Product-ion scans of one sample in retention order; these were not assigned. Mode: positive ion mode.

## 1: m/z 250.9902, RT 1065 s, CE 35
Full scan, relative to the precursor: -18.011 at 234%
95.0706 [4]; 117.0638 [7]; 136.0453 [11]; 137.0505 [13]; 153.1071 [3]; 161.0799 [7]; 175.1940 [12]; 180.0772 [8]; 180.8863 [10]; 191.0070 [4]; 195.1284 [9]; 205.1549 [6]; 206.9686 [4]; 208.9165 [43]; 210.0061 [52]; 210.9660 [4]; 221.2179 [3]; 222.9447 [19]; 227.0294 [17]; 228.0453 [10]; 233.0735 [100]; 235.0356 [19].

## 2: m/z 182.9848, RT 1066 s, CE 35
141.8633 [100]; 164.9473 [3].

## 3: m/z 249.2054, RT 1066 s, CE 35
101.0174 [13]; 114.9710 [39]; 117.0374 [9]; 123.0750 [6]; 173.1002 [100]; 174.9917 [8]; 193.1370 [9]; 203.0677 [8]; 205.0689 [6]; 207.0310 [9]; 207.9245 [13]; 217.0538 [4]; 221.0461 [9]; 230.9705 [36].

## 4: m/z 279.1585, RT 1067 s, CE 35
148.9794 [23]; 167.0457 [6]; 204.8399 [100]; 237.9990 [13]; 261.1054 [9].

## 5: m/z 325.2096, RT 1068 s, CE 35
212.0860 [3]; 268.1749 [80]; 269.1811 [100].

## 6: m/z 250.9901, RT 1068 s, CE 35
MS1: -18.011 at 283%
107.0717 [3]; 116.9930 [6]; 136.1537 [7]; 137.0490 [8]; 175.0452 [17]; 180.1746 [5]; 181.0758 [5]; 186.9546 [4]; 195.0823 [5]; 205.0229 [6]; 208.9780 [37]; 209.9783 [38]; 223.0450 [10]; 227.0467 [13]; 227.9668 [8]; 232.9416 [100]; 233.8342 [10]; 234.8981 [11].

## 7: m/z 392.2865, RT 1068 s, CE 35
149.0748 [100]; 150.0749 [32]; 167.0345 [23]; 168.0170 [8]; 181.2163 [4]; 260.9642 [4]; 278.9406 [8]; 279.7043 [10]; 280.3100 [6]; 301.8179 [4]; 302.8516 [6]; 337.8653 [3]; 348.1231 [6]; 348.8364 [5]; 351.1561 [16]; 355.6903 [15]; 360.0220 [3]; 364.8960 [10]; 366.9674 [7]; 367.9873 [3]; 368.8329 [4]; 373.9240 [34]; 375.1999 [19]; 381.8201 [6].

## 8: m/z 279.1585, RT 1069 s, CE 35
149.0284 [21]; 166.9510 [6]; 204.8265 [100]; 237.8989 [16]; 261.0870 [9].

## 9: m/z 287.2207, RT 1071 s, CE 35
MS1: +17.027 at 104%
120.9729 [3]; 124.1206 [9]; 125.0792 [10]; 130.9863 [21]; 143.9789 [4]; 147.1047 [11]; 148.9522 [34]; 159.0724 [4]; 161.0387 [11]; 163.1208 [31]; 175.0501 [10]; 177.1001 [17]; 185.1972 [25]; 186.1478 [7]; 187.0877 [17]; 189.1881 [11]; 190.1346 [7]; 193.1996 [7]; 199.0393 [13]; 205.2296 [5]; 212.9065 [12]; 215.1441 [8]; 223.2023 [34]; 224.9407 [33]; 238.2885 [5]; 240.9386 [10]; 243.1310 [15]; 245.9703 [68]; 246.9370 [29]; 249.0459 [16]; 251.0982 [15]; 259.2832 [46]; 266.8572 [9]; 270.9334 [100]; 271.9641 [14]; 272.7942 [12].

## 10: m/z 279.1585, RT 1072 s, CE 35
149.0378 [29]; 167.0640 [9]; 204.9763 [100]; 237.2637 [3]; 237.9769 [13]; 260.9523 [8].

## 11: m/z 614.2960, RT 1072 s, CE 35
307.1516 [6]; 436.0421 [23]; 480.0351 [13]; 490.4548 [24]; 539.3878 [22]; 545.0949 [9]; 548.6948 [11]; 559.7800 [5]; 570.7381 [72]; 572.9852 [100]; 577.5816 [11]; 579.1178 [25]; 581.9751 [22]; 595.7653 [69]; 596.9722 [78]; 604.2797 [31].

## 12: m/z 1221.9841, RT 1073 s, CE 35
445.0358 [4]; 666.0847 [7]; 754.1943 [3]; 766.0583 [4]; 778.3192 [13]; 858.3152 [5]; 878.1381 [18]; 879.1427 [5]; 890.0477 [14]; 890.8463 [3]; 978.2217 [21]; 990.1307 [49]; 991.0555 [5]; 1090.1078 [100]; 1108.2825 [8].

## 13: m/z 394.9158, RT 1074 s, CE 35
193.0748 [5]; 201.0803 [9]; 217.2137 [6]; 227.0913 [11]; 241.2343 [9]; 261.7989 [5]; 293.3103 [20]; 305.7513 [13]; 331.1212 [14]; 336.9913 [8]; 339.0140 [91]; 347.9608 [6]; 349.1785 [26]; 350.0224 [25]; 350.9698 [25]; 353.2212 [13]; 353.9251 [85]; 359.2618 [10]; 366.4266 [33]; 367.1217 [4]; 370.1430 [27]; 373.8685 [26]; 375.1427 [14]; 377.0625 [100]; 379.2523 [5].

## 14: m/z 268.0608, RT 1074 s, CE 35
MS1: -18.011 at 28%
95.0639 [4]; 212.0695 [100]; 226.8460 [23]; 244.7401 [3]; 250.0425 [39].

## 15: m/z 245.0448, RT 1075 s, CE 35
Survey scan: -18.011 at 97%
133.0884 [5]; 155.0501 [5]; 163.1378 [3]; 171.1223 [8]; 187.0188 [3]; 189.0452 [4]; 199.0767 [4]; 202.0535 [5]; 204.1280 [18]; 209.2373 [4]; 215.2563 [4]; 217.0592 [15]; 227.0437 [100]; 228.1699 [5].

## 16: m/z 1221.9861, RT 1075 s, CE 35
778.1281 [10]; 858.0615 [4]; 866.1423 [5]; 878.1981 [25]; 879.1744 [9]; 886.2311 [3]; 890.2117 [5]; 970.4261 [3]; 977.6497 [9]; 978.4666 [9]; 990.2356 [56]; 1090.0696 [100]; 1091.1024 [8].

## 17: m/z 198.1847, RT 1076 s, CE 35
67.0400 [21]; 68.9661 [42]; 70.9588 [18]; 71.9678 [20]; 78.9597 [22]; 80.9090 [46]; 83.0158 [100]; 86.1031 [20]; 93.0440 [56]; 95.0041 [55]; 97.0718 [84]; 99.0776 [5]; 100.0843 [25]; 104.9822 [63]; 106.0689 [67]; 107.1148 [50]; 109.1322 [11]; 110.1083 [7]; 111.1200 [42]; 113.9943 [25]; 118.9569 [15]; 119.9790 [33]; 121.0689 [35]; 123.0438 [11]; 124.0859 [14]; 125.0495 [20]; 128.1423 [28]; 135.0463 [20]; 138.1440 [14]; 139.0381 [5]; 142.1481 [17]; 152.1283 [5]; 157.0591 [37]; 170.0596 [4]; 180.0495 [45]; 181.1190 [9].

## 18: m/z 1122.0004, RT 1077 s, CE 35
554.8137 [6]; 646.0737 [5]; 678.2675 [4]; 746.3184 [4]; 767.0659 [3]; 778.1280 [11]; 779.0381 [5]; 790.4501 [8]; 878.0576 [24]; 879.0819 [9]; 890.1089 [48]; 990.1052 [100]; 991.1472 [22].

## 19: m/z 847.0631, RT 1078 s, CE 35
721.0286 [23]; 758.7450 [15]; 829.2635 [100]; 831.9102 [38].

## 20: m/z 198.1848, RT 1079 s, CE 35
66.9550 [12]; 69.0519 [32]; 71.0565 [5]; 72.0596 [16]; 78.9783 [20]; 80.9545 [43]; 83.0703 [65]; 86.0044 [20]; 93.0130 [37]; 95.0685 [40]; 96.9378 [100]; 100.0616 [23]; 104.9836 [54]; 106.0347 [57]; 107.0539 [41]; 109.0453 [8]; 111.1034 [35]; 114.0084 [29]; 118.9578 [13]; 120.0170 [18]; 121.0995 [48]; 124.1318 [12]; 125.0973 [19]; 128.1460 [22]; 135.0502 [15]; 138.1850 [6]; 139.1061 [7]; 141.9939 [11]; 156.1916 [17]; 156.9691 [33]; 163.0882 [12]; 180.1338 [42]; 181.1082 [10].

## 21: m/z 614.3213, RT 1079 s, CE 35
287.0724 [62]; 330.0971 [31]; 452.3602 [23]; 486.2059 [49]; 494.8826 [31]; 535.0018 [26]; 559.0478 [19]; 564.6812 [54]; 568.3067 [66]; 571.7122 [12]; 579.0656 [28]; 584.3768 [12]; 585.2064 [26]; 585.9026 [8]; 588.9479 [63]; 593.9353 [61]; 594.8842 [14]; 595.7159 [36]; 596.6834 [35]; 605.7744 [100].

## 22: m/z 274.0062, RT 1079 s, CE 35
119.0701 [5]; 123.1673 [5]; 131.1461 [3]; 134.9912 [7]; 137.1140 [12]; 145.1143 [7]; 147.0621 [10]; 149.1902 [11]; 151.1171 [4]; 156.9836 [5]; 159.1944 [6]; 161.0669 [5]; 168.9001 [11]; 172.2182 [4]; 189.0253 [23]; 200.1523 [9]; 200.9538 [13]; 202.2149 [3]; 203.0831 [26]; 212.9657 [7]; 214.9064 [4]; 226.0517 [6]; 229.8873 [13]; 233.1588 [100]; 250.9034 [27]; 254.0685 [10]; 256.0930 [66]; 256.7228 [8].

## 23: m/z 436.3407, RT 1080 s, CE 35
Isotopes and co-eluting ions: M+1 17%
377.3101 [4]; 391.2526 [100]; 418.0565 [16].

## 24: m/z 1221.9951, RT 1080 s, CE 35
766.0721 [6]; 778.1149 [12]; 858.2694 [3]; 866.1311 [5]; 878.2297 [25]; 890.0632 [9]; 969.9944 [4]; 978.2476 [31]; 979.2211 [4]; 990.2024 [51]; 991.1890 [12]; 1070.4482 [3]; 1090.0671 [100]; 1090.9653 [4].

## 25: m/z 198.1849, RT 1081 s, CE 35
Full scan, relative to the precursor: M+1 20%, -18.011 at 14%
66.9452 [19]; 69.0266 [48]; 71.0487 [13]; 72.0093 [20]; 77.0546 [4]; 78.8809 [22]; 81.0402 [64]; 83.0374 [100]; 86.0736 [16]; 91.0649 [5]; 93.0221 [45]; 95.0571 [43]; 95.9081 [5]; 96.9988 [88]; 100.0090 [39]; 104.9242 [63]; 105.9477 [66]; 106.9806 [55]; 108.9456 [14]; 111.1120 [29]; 113.1010 [5]; 114.0405 [31]; 119.1252 [22]; 120.0606 [30]; 121.0442 [47]; 124.0628 [7]; 125.0766 [10]; 128.1138 [23]; 138.0860 [9]; 139.0873 [9]; 142.0423 [9]; 156.1062 [25]; 157.0645 [31]; 163.1504 [23]; 180.0625 [50]; 181.1434 [6].

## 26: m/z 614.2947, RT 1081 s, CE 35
220.9702 [14]; 232.1341 [10]; 265.2505 [32]; 269.0312 [13]; 445.4271 [6]; 469.7387 [9]; 482.3600 [15]; 509.2853 [18]; 526.6369 [10]; 533.0356 [8]; 540.8707 [17]; 543.3559 [5]; 554.8650 [5]; 565.4399 [37]; 567.9139 [32]; 569.2214 [26]; 570.1332 [46]; 577.9106 [35]; 584.6814 [15]; 589.9971 [19]; 593.8248 [5]; 595.9844 [100]; 596.8422 [18]; 597.5479 [19].

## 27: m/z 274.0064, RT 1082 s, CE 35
90.8768 [3]; 105.1276 [4]; 131.0462 [8]; 134.9795 [5]; 147.1822 [8]; 149.0676 [12]; 161.1151 [6]; 172.9995 [8]; 177.1433 [4]; 189.1607 [4]; 192.1757 [6]; 196.0422 [8]; 205.1667 [4]; 213.2623 [4]; 213.8937 [7]; 216.1000 [3]; 217.1722 [10]; 227.2878 [9]; 228.1192 [9]; 230.9035 [24]; 232.7935 [98]; 240.2166 [3]; 245.2125 [4]; 245.8551 [7]; 250.9007 [24]; 255.2635 [65]; 256.1248 [100]; 256.7615 [14].

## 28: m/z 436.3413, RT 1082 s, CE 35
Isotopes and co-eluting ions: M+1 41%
149.0612 [4]; 391.0208 [100]; 394.9060 [5]; 417.7288 [5].

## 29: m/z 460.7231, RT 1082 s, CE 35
178.2261 [3]; 251.8026 [4]; 386.2155 [14]; 387.0166 [17]; 405.3325 [4]; 411.7751 [8]; 415.3689 [12]; 416.0094 [4]; 419.1973 [100]; 420.0768 [9]; 423.9954 [8]; 424.7642 [9]; 430.4889 [9]; 439.9041 [13]; 445.0937 [3].

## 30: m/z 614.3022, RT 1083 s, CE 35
289.1520 [12]; 402.2023 [26]; 411.2603 [31]; 548.8219 [10]; 560.9979 [5]; 572.6919 [40]; 574.9307 [12]; 577.7352 [24]; 595.2553 [27]; 596.1077 [100]; 597.8552 [17].

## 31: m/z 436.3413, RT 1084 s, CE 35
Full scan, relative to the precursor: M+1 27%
148.9470 [4]; 391.2157 [100]; 394.7985 [6]; 399.9350 [6]; 417.8961 [22]; 418.9323 [5].

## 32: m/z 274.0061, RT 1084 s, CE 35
108.0234 [6]; 109.1265 [9]; 129.0135 [6]; 132.9534 [11]; 143.1756 [5]; 161.0170 [7]; 163.1400 [7]; 165.1952 [5]; 173.0454 [4]; 188.9061 [15]; 203.2037 [3]; 204.2304 [4]; 215.2387 [5]; 227.1839 [23]; 228.0163 [9]; 230.0883 [22]; 231.0468 [14]; 233.0433 [100]; 241.0618 [8]; 245.2244 [42]; 246.1456 [36]; 255.1786 [59]; 255.9937 [85]; 261.9876 [12].

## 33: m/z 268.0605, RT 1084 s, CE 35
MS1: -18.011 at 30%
212.1088 [100]; 226.9564 [20]; 240.8299 [4]; 244.8649 [3]; 249.7512 [35]; 252.1724 [13].

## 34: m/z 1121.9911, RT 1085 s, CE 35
566.1600 [3]; 778.1354 [28]; 779.0070 [5]; 790.1732 [7]; 878.0139 [25]; 879.0612 [5]; 890.1179 [28]; 990.1676 [100]; 991.3182 [12].

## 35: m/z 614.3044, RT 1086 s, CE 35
191.1574 [17]; 483.1688 [33]; 508.9882 [7]; 520.8763 [14]; 542.9567 [8]; 549.3701 [6]; 553.9212 [22]; 557.2630 [32]; 567.5978 [20]; 570.3118 [34]; 571.7346 [16]; 572.9734 [25]; 590.8459 [17]; 596.0490 [100]; 596.7006 [14].

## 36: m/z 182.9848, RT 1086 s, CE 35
141.8656 [100]; 165.0930 [3].

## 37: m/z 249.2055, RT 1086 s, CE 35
114.8583 [28]; 117.0986 [7]; 161.0423 [4]; 173.0263 [100]; 175.0642 [9]; 193.1338 [8]; 203.0528 [6]; 204.9124 [3]; 207.1341 [4]; 208.0188 [6]; 208.9722 [5]; 220.9536 [12]; 230.9698 [31].

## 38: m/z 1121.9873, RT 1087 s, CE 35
566.1296 [5]; 666.1576 [6]; 678.3347 [4]; 778.1815 [12]; 878.1136 [17]; 879.0409 [6]; 890.1395 [14]; 970.0337 [4]; 990.1924 [100]; 991.1370 [4].

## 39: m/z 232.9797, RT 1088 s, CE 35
176.9772 [4]; 191.8558 [100]; 194.8795 [4]; 209.8389 [19]; 217.9427 [12].

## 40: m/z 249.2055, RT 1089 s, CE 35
100.9698 [7]; 114.8756 [31]; 117.0099 [8]; 173.0262 [100]; 174.9932 [8]; 179.1033 [6]; 191.0209 [4]; 193.1936 [10]; 203.1928 [13]; 205.0918 [5]; 207.1215 [8]; 208.1303 [7]; 208.9476 [3]; 221.1252 [5]; 231.0685 [34]; 234.0268 [5].

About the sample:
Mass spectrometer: LTQ-FT (Thermo Fisher Scientific)
Sample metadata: blank injection
Study: LC-MS analysis of parsley
